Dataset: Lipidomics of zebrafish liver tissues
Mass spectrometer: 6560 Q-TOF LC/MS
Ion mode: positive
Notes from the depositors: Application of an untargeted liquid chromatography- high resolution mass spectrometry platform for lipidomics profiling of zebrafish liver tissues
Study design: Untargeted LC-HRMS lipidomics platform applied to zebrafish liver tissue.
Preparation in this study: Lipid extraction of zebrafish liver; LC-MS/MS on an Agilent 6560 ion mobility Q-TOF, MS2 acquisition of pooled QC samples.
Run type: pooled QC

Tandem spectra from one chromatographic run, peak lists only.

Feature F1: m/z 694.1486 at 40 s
# mass	Abund
327.205	24
363.059	31
615.143	162
694.144	1000

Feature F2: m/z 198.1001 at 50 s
# mass	Abund
70.026	14
70.048	120
82.047	73
85.066	123
97.066	15
105.033	14
110.043	57
112.077	204
124.047	38
140.072	1000
198.097	167

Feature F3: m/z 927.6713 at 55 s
# mass	Abund
801.886	110
830.015	55
927.661	1000

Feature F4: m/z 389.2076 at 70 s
# mass	Abund
98.975	1000
147.122	19
158.996	50
181.055	27
182.911	14
182.997	603
183.069	331
183.999	30
225.079	44
239.095	27
244.087	16
257.105	36
260.142	24
283.121	50
285.102	23
327.113	33
329.184	21

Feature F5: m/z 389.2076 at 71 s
# mass	Abund
98.976	264
99.978	39
103.131	113
105.107	74
182.995	625
183.069	75
244.089	161
263.095	26
267.089	134
285.103	85
327.112	1000
328.112	90
389.203	429

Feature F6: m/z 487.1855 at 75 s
# mass	Abund
185.074	171
196.953	32
267.097	1000
329.195	429

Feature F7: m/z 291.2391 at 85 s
# mass	Abund
85.028	1000
145.121	19
218.944	21
229.144	219
291.237	707

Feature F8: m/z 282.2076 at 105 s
# mass	Abund
133.087	47
250.179	1000
251.182	207

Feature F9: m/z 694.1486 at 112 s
# mass	Abund
600.099	1000

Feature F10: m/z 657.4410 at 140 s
# mass	Abund
156.104	143
226.142	557
322.251	98
399.112	260
657.432	1000

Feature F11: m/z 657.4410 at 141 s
# mass	Abund
227.144	75
558.861	104
559.258	106
640.382	54
657.437	1000

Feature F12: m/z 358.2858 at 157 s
# mass	Abund
84.090	234
109.098	102
110.107	231
119.085	67
124.121	128
145.101	65
153.093	95
185.131	120
208.142	64
216.182	82
218.199	96
227.143	98
230.199	190
231.204	154
243.187	81
264.184	97
273.185	100
274.187	63
275.198	70
301.214	136
323.266	63
358.281	1000

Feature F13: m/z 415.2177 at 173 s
# mass	Abund
114.069	41
119.086	1000
197.132	142
283.091	35
335.195	31
355.180	49
380.236	79

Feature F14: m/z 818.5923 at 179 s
# mass	Abund
87.044	1000
87.093	11
88.046	122
101.097	15
115.074	44
117.090	37
145.085	42
349.261	10
367.272	26
485.181	24
637.860	23
801.557	46
818.583	220

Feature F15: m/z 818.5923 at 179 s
# mass	Abund
87.044	573
101.094	23
145.086	15
175.131	23
203.126	39
291.215	26
319.207	14
367.272	25
434.897	14
459.174	29
801.557	49
802.551	33
818.585	1000

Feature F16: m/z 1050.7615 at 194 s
# mass	Abund
87.044	1000
145.084	70
203.125	172
435.295	57
541.389	89
586.134	130
590.318	73
779.322	113
1050.750	957

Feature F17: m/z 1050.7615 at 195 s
# mass	Abund
81.033	79
87.044	452
115.075	40
117.086	40
203.125	58
204.093	24
1050.750	1000

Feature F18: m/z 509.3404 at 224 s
# mass	Abund
84.090	22
100.113	18
104.107	29
120.966	43
135.117	19
145.994	13
164.008	14
166.061	12
184.069	26
195.002	40
346.334	131
347.337	19
368.314	51
386.325	33
448.282	202
449.277	24
465.154	13
466.292	1000
467.296	89
509.333	263

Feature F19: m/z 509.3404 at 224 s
# mass	Abund
89.058	12
95.084	15
104.106	12
120.965	44
145.996	12
164.011	6
195.003	13
346.334	10
428.133	8
448.282	107
466.292	323
467.296	32
491.325	10
492.323	6
493.400	8
509.334	1000

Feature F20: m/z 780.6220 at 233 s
# mass	Abund
99.080	61
135.114	41
195.115	34
209.129	52
227.180	96
235.171	43
241.154	89
253.191	49
377.284	47
380.302	79
381.317	38
383.331	103
441.315	95
675.491	34
700.195	72
709.553	583
710.256	40
710.555	84
727.567	1000
727.959	48
728.568	335
745.575	31

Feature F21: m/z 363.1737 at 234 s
# mass	Abund
92.055	248
179.141	98
218.110	62
283.211	79
363.170	1000

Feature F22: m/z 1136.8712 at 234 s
# mass	Abund
115.113	14
117.090	51
173.153	104
175.126	11
463.365	19
1057.180	12
1092.973	21
1136.858	1000

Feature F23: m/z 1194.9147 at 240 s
# mass	Abund
117.049	55
117.090	23
173.152	174
231.196	53
405.318	54
1134.853	92
1194.903	1000

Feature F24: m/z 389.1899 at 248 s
# mass	Abund
72.043	118
91.054	886
137.117	88
296.330	259
297.333	332
314.341	170
372.156	63
389.186	1000

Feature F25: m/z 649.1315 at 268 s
# mass	Abund
283.260	160
561.257	32
649.122	1000

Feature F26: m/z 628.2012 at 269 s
# mass	Abund
73.047	195
147.066	30
149.043	26
187.144	19
207.034	80
223.064	379
224.063	16
266.999	172
281.050	187
282.052	44
297.081	24
341.017	146
342.022	47
355.070	1000
356.071	154
371.101	230
372.100	39
429.089	140
445.116	34

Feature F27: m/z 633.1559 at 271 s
# mass	Abund
73.049	33
85.099	26
270.994	25
282.046	26
298.346	36
344.017	42
358.064	29
359.068	28
360.007	25
633.149	1000

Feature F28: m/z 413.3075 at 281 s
# mass	Abund
135.004	168
177.113	52
413.304	1000

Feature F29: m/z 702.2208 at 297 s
# mass	Abund
71.085	35
73.047	158
89.060	41
133.086	30
147.066	36
149.044	82
207.032	73
223.063	367
266.999	101
281.051	389
282.052	51
297.083	92
341.017	385
342.018	33
355.070	1000
356.070	113
371.101	370
372.100	64
429.089	384
430.090	45
445.118	73
489.048	23

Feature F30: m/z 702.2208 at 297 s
# mass	Abund
73.048	65
149.044	95
207.033	44
223.064	369
224.066	31
266.997	25
281.051	176
297.083	231
298.084	29
315.091	22
341.016	143
342.017	40
355.070	580
356.071	84
371.101	1000
372.104	112
429.088	663
430.089	90
445.120	570
446.121	57
667.174	26
702.214	44

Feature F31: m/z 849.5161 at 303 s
# mass	Abund
67.054	26
79.052	22
81.067	38
133.100	16
160.121	21
174.137	28
175.133	53
184.070	31
185.076	23
213.160	17
215.180	15
293.228	21
303.192	48
311.236	46
317.188	14
385.274	1000
386.277	119
521.265	77
695.508	19
816.561	15
831.497	32
849.507	189

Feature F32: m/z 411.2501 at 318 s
# mass	Abund
85.100	44
90.061	221
104.992	366
149.131	87
329.242	1000
330.875	29
357.741	45
411.247	65

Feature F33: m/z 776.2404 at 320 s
# mass	Abund
73.047	37
149.044	56
223.063	221
224.062	31
281.052	286
282.049	42
297.082	193
341.019	75
342.016	33
355.070	667
356.071	42
371.101	1000
372.102	158
429.089	466
430.092	63
445.120	617
503.108	464
504.105	30
519.140	92
741.194	47
742.192	60
776.231	163

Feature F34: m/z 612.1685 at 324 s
# mass	Abund
73.047	67
74.050	11
147.063	12
201.158	19
207.033	101
223.063	479
223.857	17
224.065	33
266.999	70
281.051	1000
282.052	189
297.081	81
298.088	14
355.070	541
356.070	77
371.102	30
400.980	31
415.036	61
439.176	13
489.054	16
490.055	14
595.443	11

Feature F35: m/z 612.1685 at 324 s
# mass	Abund
207.033	49
223.063	396
248.988	21
281.051	1000
282.052	71
283.031	31
296.940	19
297.082	732
298.082	85
299.074	46
299.289	20
355.070	800
356.073	44
371.102	91
372.105	29
415.032	28
489.048	20
490.055	28
505.081	69
513.277	18
594.413	22
612.163	58

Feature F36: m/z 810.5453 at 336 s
# mass	Abund
110.100	23
124.999	45
145.098	115
180.900	36
184.072	774
339.294	34
369.272	52
400.276	37
624.515	27
625.518	1000
626.521	97
628.370	23
752.519	96
810.542	290

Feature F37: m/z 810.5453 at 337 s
# mass	Abund
131.085	45
184.073	444
295.244	70
624.513	67
625.518	1000
626.525	165
669.540	50
689.547	37
752.517	59
810.539	946

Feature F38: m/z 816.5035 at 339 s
# mass	Abund
73.047	603
89.062	302
178.060	217
184.073	439
186.078	106
195.008	50
321.948	203
341.336	287
415.030	263
473.272	152
633.424	271
634.429	114
670.623	189
757.410	1000
758.423	343
816.495	720

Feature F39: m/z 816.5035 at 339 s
# mass	Abund
184.074	161
309.185	106
329.246	85
355.065	168
757.406	52
759.634	39
816.494	1000

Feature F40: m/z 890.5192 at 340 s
# mass	Abund
162.954	36
547.306	17
629.543	44
630.532	13
708.264	12
831.434	122
850.536	7
890.509	1000

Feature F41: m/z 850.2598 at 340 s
# mass	Abund
73.046	148
147.063	35
149.046	34
184.071	35
207.032	51
221.083	76
223.063	174
266.999	80
281.050	283
282.048	48
297.081	119
341.017	132
355.070	1000
356.068	77
371.101	598
372.099	83
415.037	64
429.086	341
430.088	104
445.117	147
446.118	42
791.459	58

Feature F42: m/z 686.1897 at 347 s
# mass	Abund
73.048	110
207.033	36
221.089	16
223.064	413
267.000	196
267.890	11
281.051	444
282.048	44
297.006	26
297.082	142
341.018	107
355.069	1000
356.072	267
371.100	163
372.095	17
429.087	225
489.057	59
564.088	11
571.553	13

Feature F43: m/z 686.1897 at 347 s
# mass	Abund
73.046	57
199.149	33
221.086	40
223.062	211
265.108	28
281.050	283
282.051	24
288.736	40
297.082	231
298.346	21
341.014	42
355.070	1000
355.195	21
355.693	41
356.069	160
371.102	769
372.104	202
429.088	245
430.085	31
503.107	23
571.552	106
686.180	163

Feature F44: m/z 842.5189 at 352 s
# mass	Abund
86.096	276
162.956	328
184.073	446
659.441	48
660.433	32
783.433	847
783.874	19
784.436	145
842.507	1000

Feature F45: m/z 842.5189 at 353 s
# mass	Abund
86.094	17
162.956	23
554.776	38
659.504	17
752.545	9
783.437	137
784.443	42
842.510	1000

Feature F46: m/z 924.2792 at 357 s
# mass	Abund
73.046	112
147.066	60
221.084	117
223.061	117
250.978	41
266.999	30
281.051	374
282.051	86
295.099	49
297.082	60
341.016	223
355.070	1000
356.072	135
371.101	749
372.102	132
429.088	621
430.088	141
445.117	287
503.108	70
504.105	49
519.132	29
819.583	40

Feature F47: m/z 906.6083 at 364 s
# mass	Abund
184.073	391
795.503	32
906.601	1000

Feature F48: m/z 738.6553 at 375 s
# mass	Abund
86.097	84
184.074	885
597.495	115
598.498	25
738.650	1000

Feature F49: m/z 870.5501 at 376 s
# mass	Abund
162.956	491
184.075	129
811.462	645
870.542	1000

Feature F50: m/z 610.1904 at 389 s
# mass	Abund
73.049	172
147.064	189
207.031	61
221.083	461
222.084	85
266.999	312
281.050	233
282.052	87
282.073	49
341.019	77
355.070	1000
355.122	13
355.955	13
356.069	254
400.987	54
401.981	55
415.035	77
416.040	23
489.049	68

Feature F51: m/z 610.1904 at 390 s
# mass	Abund
221.082	60
281.049	104
283.264	29
355.069	1000
355.149	35
356.064	56
371.100	53
401.987	54
415.039	36
416.030	27
489.055	36
490.932	40
610.184	889

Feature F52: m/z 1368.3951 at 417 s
# mass	Abund
207.028	54
221.083	60
223.061	85
266.994	58
281.049	236
295.104	63
326.968	56
341.018	102
355.069	856
356.069	57
369.117	65
371.101	1000
372.103	108
415.037	68
429.087	630
430.086	77
445.119	473
446.120	172
503.105	337
577.124	205
652.144	70
860.032	128

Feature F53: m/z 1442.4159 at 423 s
# mass	Abund
73.047	177
207.030	43
221.083	212
223.061	61
267.000	185
281.051	347
295.102	91
341.017	137
355.070	971
356.070	130
369.120	75
371.101	794
372.104	121
429.088	1000
430.089	79
445.119	393
446.124	57
503.107	331
504.110	79
519.138	68
577.125	68
1185.304	37

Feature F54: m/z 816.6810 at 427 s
# mass	Abund
86.095	11
124.999	19
184.073	1000
185.079	91
186.076	21
337.274	14
356.352	30
635.605	13
636.623	55
654.637	49
764.590	12

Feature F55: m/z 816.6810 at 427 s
# mass	Abund
71.074	49
80.973	12
125.000	131
184.073	1000
185.073	50
279.286	25
560.404	11
617.604	31
618.496	23
618.614	19
636.614	35
654.640	62
759.580	14
798.670	133

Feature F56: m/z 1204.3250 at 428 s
# mass	Abund
73.046	50
147.063	66
207.032	30
221.083	37
224.065	38
281.051	174
282.053	30
297.083	51
298.083	43
341.026	94
355.069	862
356.067	141
356.257	32
371.102	1000
372.104	125
415.038	41
429.088	353
445.118	375
446.116	99
503.110	100
504.088	79
506.112	30

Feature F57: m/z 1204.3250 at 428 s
# mass	Abund
266.996	47
281.052	410
341.019	72
355.071	733
355.778	22
356.070	76
371.102	1000
372.097	82
373.079	91
415.035	49
429.089	213
430.093	112
445.117	763
446.117	55
503.107	97
519.138	138
815.212	49
923.739	45

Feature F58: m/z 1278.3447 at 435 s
# mass	Abund
73.046	249
147.064	84
221.083	56
281.050	495
295.105	30
297.079	146
341.016	406
355.068	822
356.069	86
357.064	55
371.101	786
372.103	174
429.087	696
430.090	93
445.063	60
445.120	1000
446.116	80
503.106	237
504.105	39
519.137	218
800.386	50
823.677	34

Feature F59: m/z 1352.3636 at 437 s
# mass	Abund
221.083	38
223.061	35
281.051	87
297.084	95
337.146	47
341.017	149
355.072	607
356.067	61
369.112	20
371.102	1000
415.035	49
416.041	20
429.087	464
429.680	38
433.078	56
445.032	16
445.121	725
446.122	39
503.109	45
504.103	32
519.139	62
520.143	22

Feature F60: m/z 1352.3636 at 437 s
# mass	Abund
73.046	91
221.083	96
265.019	98
278.106	152
281.047	275
281.170	37
341.016	79
355.069	1000
366.440	88
371.100	890
371.963	38
372.101	159
415.034	174
429.085	417
430.090	99
445.118	808
446.116	137
503.108	143
519.155	63
563.076	47
593.154	164
741.202	53

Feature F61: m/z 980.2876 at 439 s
# mass	Abund
73.046	267
74.098	295
147.063	268
207.030	188
209.113	83
221.086	407
265.934	133
266.995	141
281.050	869
295.106	293
296.104	50
355.069	582
358.152	191
415.037	119
429.088	928
430.090	326
449.363	51
503.106	1000
618.467	103
848.620	33
980.275	209

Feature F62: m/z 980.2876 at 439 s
# mass	Abund
207.030	107
221.082	190
281.051	217
326.961	73
341.022	22
353.241	47
355.068	206
415.039	137
429.091	266
503.107	241
504.104	153
601.527	34
681.530	37
921.749	90
945.757	33
980.278	1000

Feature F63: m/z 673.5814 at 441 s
# mass	Abund
395.351	12
673.574	1000
